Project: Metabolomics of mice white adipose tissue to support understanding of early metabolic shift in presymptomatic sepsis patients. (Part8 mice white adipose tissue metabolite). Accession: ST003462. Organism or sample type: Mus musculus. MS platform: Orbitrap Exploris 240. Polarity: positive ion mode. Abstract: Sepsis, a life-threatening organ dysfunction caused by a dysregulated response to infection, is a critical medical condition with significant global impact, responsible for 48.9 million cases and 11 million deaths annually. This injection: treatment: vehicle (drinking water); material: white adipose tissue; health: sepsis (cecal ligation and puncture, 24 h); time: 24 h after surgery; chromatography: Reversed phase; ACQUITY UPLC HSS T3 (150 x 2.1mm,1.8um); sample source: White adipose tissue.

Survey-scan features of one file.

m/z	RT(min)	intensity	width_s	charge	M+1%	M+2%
551.345	12.05	8.7e4	18	-	-	-
543.842	12.06	8.0e4	46	-	-	-
287.269	12.06	7.4e4	7	-	-	-
521.829	12.06	6.9e4	24	-	-	-
573.358	12.07	8.1e4	13	-	-	-
684.203	12.07	7.5e4	5	-	-	-
554.428	12.09	2.3e5	9	-	-	-
555.354	12.09	7.0e4	8	-	-	-
609.881	12.09	6.7e4	18	-	-	-
115.039	12.10	1.5e5	89	-	-	-
434.852	12.10	7.1e4	36	-	-	-
119.086	12.10	7.1e4	10	-	-	-
441.298	12.11	1.0e5	194	-	-	-
746.563	12.12	9.6e4	7	-	-	-
255.158	12.12	8.6e4	100	-	-	-
193.159	12.12	7.1e4	12	-	-	-
133.960	12.12	6.6e4	7	-	-	-
555.430	12.13	9.7e4	7	-	-	-
415.211	12.13	8.1e4	45	-	-	-
388.342	12.14	1.5e5	7	-	-	-
538.539	12.14	7.7e4	44	-	-	-
288.290	12.14	6.7e4	4	-	-	-
702.537	12.16	1.5e5	6	1	46	-
448.350	12.16	6.6e4	9	-	-	-
387.214	12.17	1.1e5	115	-	-	-
510.400	12.18	2.3e5	10	1	34	-
489.314	12.18	8.3e4	6	-	-	-
177.956	12.18	7.3e4	22	-	-	-
73.969	12.18	7.1e4	18	-	-	-
480.157	12.19	1.0e5	5	-	-	-
343.296	12.19	8.1e4	9	-	-	-
244.227	12.19	7.0e4	27	-	-	-
213.185	12.19	6.8e4	49	-	-	-
658.510	12.20	1.8e5	7	1	43	-
730.531	12.20	9.8e4	5	-	-	-
481.817	12.20	9.7e4	195	-	-	-
267.230	12.21	8.4e4	15	-	-	-
474.415	12.22	1.0e5	27	-	-	-
684.203	12.22	8.0e4	5	-	-	-
614.484	12.23	2.2e5	7	1	37	-
344.316	12.23	1.7e5	5	-	-	-
466.374	12.23	1.6e5	11	-	-	-
269.211	12.23	9.0e4	76	-	-	-
518.812	12.23	7.4e4	37	-	-	-
127.112	12.23	7.1e4	25	-	-	-
168.102	12.23	6.6e4	9	-	-	-
158.096	12.24	1.4e5	193	-	-	-
85.101	12.24	8.5e4	91	-	-	-
189.112	12.24	8.3e4	89	-	-	-
225.185	12.25	7.1e4	10	-	-	-
337.272	12.27	1.1e5	14	-	-	-
125.032	12.27	8.0e4	24	-	-	-
573.358	12.27	7.1e4	11	-	-	-
245.051	12.27	6.9e4	38	-	-	-
158.962	12.27	6.7e4	18	-	-	-
521.773	12.28	6.7e4	11	-	-	-
570.458	12.29	2.5e5	7	1	36	-
297.279	12.29	2.1e5	8	-	-	-
67.054	12.30	7.8e4	22	-	-	-
185.154	12.31	7.4e4	9	-	-	-
365.303	12.31	6.7e4	17	-	-	-
285.298	12.32	8.5e4	80	-	-	-
297.242	12.32	7.7e4	39	-	-	-
526.431	12.33	2.6e5	7	1	37	-
642.479	12.33	1.8e5	8	1	53	-
422.348	12.33	1.5e5	9	-	-	-
521.829	12.33	7.3e4	26	-	-	-
631.392	12.34	8.8e4	43	-	-	-
213.160	12.34	7.6e4	36	-	-	-
246.862	12.35	8.1e4	82	-	-	-
551.345	12.35	7.2e4	7	-	-	-
469.296	12.35	7.1e4	15	-	-	-
206.988	12.35	6.9e4	10	-	-	-
287.258	12.35	6.6e4	10	-	-	-
479.371	12.36	3.4e5	31	1	29	-
564.359	12.36	9.4e4	68	-	-	-
700.261	12.36	8.1e4	3	-	-	-
131.070	12.36	7.8e4	65	-	-	-
215.126	12.36	6.7e4	7	-	-	-
528.768	12.37	7.8e4	59	-	-	-
608.385	12.37	7.8e4	3	-	-	-
114.066	12.37	7.4e4	6	-	-	-
119.086	12.37	7.0e4	11	-	-	-
482.405	12.39	2.8e5	8	1	28	-
111.080	12.39	8.4e4	33	-	-	-
503.799	12.39	7.6e4	60	-	-	-
267.268	12.39	7.3e4	25	-	-	-
359.243	12.39	7.1e4	6	-	-	-
309.240	12.40	8.9e4	20	-	-	-
440.382	12.40	7.3e4	13	-	-	-
804.491	12.40	7.2e4	10	-	-	-
183.174	12.40	7.1e4	3	-	-	-
70.073	12.40	6.9e4	29	-	-	-
598.452	12.41	2.0e5	8	1	40	-
385.379	12.41	2.0e5	7	-	-	-
239.237	12.41	9.5e4	5	-	-	-
244.191	12.41	8.6e4	74	-	-	-
348.311	12.41	7.9e4	9	-	-	-
192.008	12.41	7.9e4	5	-	-	-
369.240	12.42	3.3e5	5	-	-	-
438.379	12.42	2.8e5	7	-	-	-
306.300	12.42	7.8e4	9	-	-	-
495.224	12.42	7.7e4	38	-	-	-
495.345	12.42	6.9e4	6	-	-	-
152.969	12.42	6.6e4	9	-	-	-
289.274	12.43	3.1e5	11	-	-	-
213.185	12.43	6.8e4	10	-	-	-
427.303	12.44	3.4e5	7	-	-	-
439.379	12.44	2.6e5	23	-	-	-
394.353	12.44	2.1e5	8	-	-	-
387.310	12.44	1.2e5	7	-	-	-
377.326	12.44	1.0e5	7	-	-	-
554.429	12.45	2.1e5	7	1	41	-
471.795	12.45	7.7e4	14	-	-	-
297.242	12.46	7.3e4	34	-	-	-
88.039	12.46	6.7e4	6	-	-	-
350.327	12.47	1.7e5	9	-	-	-
305.247	12.47	7.9e4	3	-	-	-
333.300	12.49	2.4e5	15	-	-	-
348.275	12.49	2.4e5	7	-	-	-
143.107	12.49	6.9e4	3	-	-	-
587.868	12.50	7.2e4	3	-	-	-
206.988	12.51	8.0e4	7	-	-	-
172.170	12.51	7.8e4	48	-	-	-
579.361	12.52	7.6e4	11	-	-	-
684.203	12.52	7.4e4	12	-	-	-
595.371	12.52	6.9e4	14	-	-	-
189.112	12.53	7.4e4	13	-	-	-
543.842	12.53	6.7e4	9	-	-	-
422.311	12.54	6.7e4	4	-	-	-
619.527	12.55	8.5e4	25	-	-	-
297.082	12.55	8.0e4	4	-	-	-
193.159	12.55	7.4e4	16	-	-	-
287.149	12.56	9.6e4	184	-	-	-
246.178	12.57	7.4e4	18	-	-	-
546.488	12.58	8.3e4	29	-	-	-
477.301	12.58	8.0e4	27	-	-	-
200.164	12.59	8.1e4	7	-	-	-
125.032	12.59	7.9e4	10	-	-	-
113.096	12.59	7.9e4	80	-	-	-
565.855	12.59	7.3e4	12	-	-	-
716.552	12.61	1.5e5	12	1	51	-
440.869	12.61	7.2e4	8	-	-	-
187.133	12.62	8.0e4	49	-	-	-
551.345	12.63	7.6e4	11	-	-	-
87.085	12.65	9.7e4	3	-	-	-
309.241	12.65	7.1e4	8	-	-	-
183.174	12.65	7.0e4	28	-	-	-
672.526	12.66	2.5e5	11	1	38	-
152.969	12.66	7.3e4	24	-	-	-
614.484	12.66	6.7e4	20	-	-	-
587.868	12.67	7.5e4	16	-	-	-
448.350	12.67	6.8e4	7	-	-	-
177.956	12.67	6.7e4	7	-	-	-
380.301	12.67	6.7e4	7	-	-	-
691.351	12.67	6.7e4	5	-	-	-
365.303	12.68	7.3e4	26	-	-	-
139.075	12.68	7.0e4	20	-	-	-
143.107	12.68	7.0e4	19	-	-	-
347.125	12.69	6.7e4	11	-	-	-
331.889	12.69	6.7e4	15	-	-	-
628.499	12.70	3.3e5	11	1	39	-
624.236	12.70	8.0e4	63	-	-	-
521.773	12.72	8.1e4	27	-	-	-
653.407	12.72	8.0e4	14	-	-	-
148.977	12.72	7.5e4	7	-	-	-
229.143	12.72	6.8e4	14	-	-	-
446.801	12.74	9.5e4	63	-	-	-
507.793	12.75	9.1e4	49	-	-	-
397.271	12.75	7.0e4	11	-	-	-
206.988	12.76	8.3e4	14	-	-	-
804.489	12.77	7.6e4	11	-	-	-
584.473	12.78	3.8e5	12	1	36	-
511.327	12.78	7.1e4	10	-	-	-
181.987	12.78	7.0e4	16	-	-	-
243.195	12.79	8.2e4	22	-	-	-
540.447	12.80	4.2e5	14	1	35	-
285.221	12.80	1.3e5	5	-	-	-
565.855	12.80	9.6e4	16	-	-	-
279.232	12.83	7.5e4	47	-	-	-
230.183	12.83	7.0e4	17	-	-	-
471.796	12.83	6.7e4	11	-	-	-
625.588	12.85	6.6e4	9	-	-	-
535.335	12.86	9.3e4	30	-	-	-
350.326	12.86	7.0e4	11	-	-	-
199.133	12.86	6.9e4	10	-	-	-
469.295	12.86	6.6e4	4	-	-	-
445.120	12.87	1.5e5	7	-	-	-
557.850	12.87	6.6e4	5	-	-	-
496.421	12.88	3.8e5	14	1	32	-
494.173	12.88	1.2e5	6	-	-	-
285.298	12.88	8.7e4	64	-	-	-
168.102	12.88	7.6e4	9	-	-	-
158.962	12.88	6.8e4	4	-	-	-
579.361	12.89	8.0e4	18	-	-	-
670.232	12.89	6.8e4	7	-	-	-
287.269	12.90	6.8e4	23	-	-	-
331.889	12.90	6.6e4	7	-	-	-
513.322	12.91	8.1e4	14	-	-	-
207.159	12.91	7.6e4	34	-	-	-
